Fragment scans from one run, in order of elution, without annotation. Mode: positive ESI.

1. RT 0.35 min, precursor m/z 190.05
m/z 190.16 2 | 190.05 100 | 189.93 1 | 172.04 24 | 162.05 18 | 144.04 12

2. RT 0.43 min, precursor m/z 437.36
m/z 437.24 2 | 220.19 12 | 219.19 100

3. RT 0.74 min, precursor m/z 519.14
m/z 519.28 7 | 509.62 6 | 503.11 100 | 461.68 6 | 461.22 4 | 415.03 97 | 386.40 11 | 339.19 5 | 299.06 58 | 297.05 16 | 281.05 67 | 268.27 7 | 268.13 5 | 201.52 6 | 197.11 6 | 197.05 10 | 192.88 3 | 188.78 11 | 166.21 4 | 163.06 7 | 150.94 3 | 150.90 9

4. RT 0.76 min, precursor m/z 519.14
m/z 509.65 2 | 503.11 94 | 476.79 2 | 461.24 4 | 429.09 2 | 415.04 100 | 386.30 12 | 344.98 2 | 339.20 4 | 299.06 60 | 297.05 16 | 281.05 68 | 268.26 11 | 236.55 4 | 201.51 9 | 197.09 13 | 197.01 6 | 188.87 2 | 188.78 9 | 163.06 6 | 150.92 5 | 150.87 5

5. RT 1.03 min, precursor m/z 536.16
m/z 529.78 20 | 519.14 73 | 509.58 38 | 503.11 43 | 461.67 16 | 461.20 14 | 386.31 100 | 339.19 29 | 299.06 21 | 281.05 17 | 268.28 57 | 268.22 28 | 236.55 18 | 235.46 25 | 201.52 38 | 197.10 55 | 188.88 16 | 188.77 84 | 150.90 35 | 150.84 22

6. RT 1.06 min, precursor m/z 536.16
m/z 529.77 34 | 519.14 68 | 509.60 46 | 503.11 46 | 476.80 18 | 461.67 20 | 461.19 16 | 386.31 55 | 339.06 32 | 299.06 26 | 286.65 29 | 281.05 27 | 268.20 62 | 235.46 34 | 201.52 67 | 197.09 100 | 197.02 31 | 188.78 90 | 166.21 22 | 150.92 42 | 150.84 31 | 137.36 20

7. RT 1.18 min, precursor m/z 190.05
m/z 190.16 1 | 190.05 100 | 189.94 1 | 172.04 23 | 162.05 19 | 144.04 10

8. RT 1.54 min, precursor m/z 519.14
m/z 519.28 5 | 509.70 5 | 503.11 100 | 502.27 4 | 501.27 20 | 483.26 4 | 473.26 4 | 461.67 5 | 415.04 13 | 386.29 7 | 339.19 5 | 327.20 4 | 299.06 54 | 281.05 56 | 268.27 13 | 236.55 3 | 219.10 5 | 201.52 6 | 197.09 8 | 197.02 4 | 188.77 10 | 150.93 7

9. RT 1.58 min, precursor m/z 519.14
m/z 509.59 5 | 503.11 100 | 502.27 5 | 501.27 21 | 483.26 5 | 415.03 16 | 386.30 23 | 327.20 5 | 299.06 58 | 281.05 62 | 268.20 7 | 235.45 6 | 219.10 6 | 201.52 5 | 197.13 11 | 197.10 5 | 197.09 6 | 197.05 7 | 188.78 10 | 150.90 10 | 150.87 5 | 150.85 6

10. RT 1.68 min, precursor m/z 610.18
m/z 603.62 9 | 529.77 8 | 509.68 6 | 461.68 6 | 386.43 9 | 371.10 3 | 355.07 100 | 339.20 6 | 299.06 3 | 286.63 3 | 285.01 5 | 281.05 3 | 268.28 17 | 267.00 3 | 235.45 3 | 201.59 3 | 201.51 6 | 197.15 5 | 197.06 9 | 192.88 3 | 188.79 13 | 166.21 4

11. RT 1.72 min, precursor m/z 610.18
m/z 603.67 34 | 529.77 23 | 509.58 10 | 461.21 6 | 386.46 20 | 386.13 11 | 371.10 5 | 355.07 100 | 339.19 13 | 286.63 9 | 285.01 7 | 281.05 6 | 268.37 19 | 235.46 9 | 201.59 10 | 201.48 6 | 197.20 9 | 197.12 16 | 197.08 22 | 188.78 29 | 172.99 7 | 166.20 7

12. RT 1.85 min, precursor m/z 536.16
m/z 519.14 21 | 509.54 21 | 503.11 13 | 476.80 17 | 461.69 18 | 461.21 14 | 386.32 100 | 339.20 27 | 268.34 58 | 268.21 48 | 236.56 26 | 201.58 14 | 201.52 42 | 201.43 15 | 197.14 22 | 197.10 60 | 197.02 29 | 188.87 14 | 188.78 68 | 150.93 33 | 150.88 27 | 137.36 15

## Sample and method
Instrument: LTQ Orbitrap Discovery (Thermo Scientific)
Study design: Reference compound standards were analysed by LC-MS or flow injection in positive ion mode to build a library for annotating the human adult urinary metabolome.
Run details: material: standard: Kynurenic_acid; run type: standard
Dataset: MetaboLights MTBLS20 - GNPS Annotation of the human adult urinary metabolome and metabolite identification using ultra high performance liquid chromatography coupled to a LTQ-Orbitrap mass spectrometer
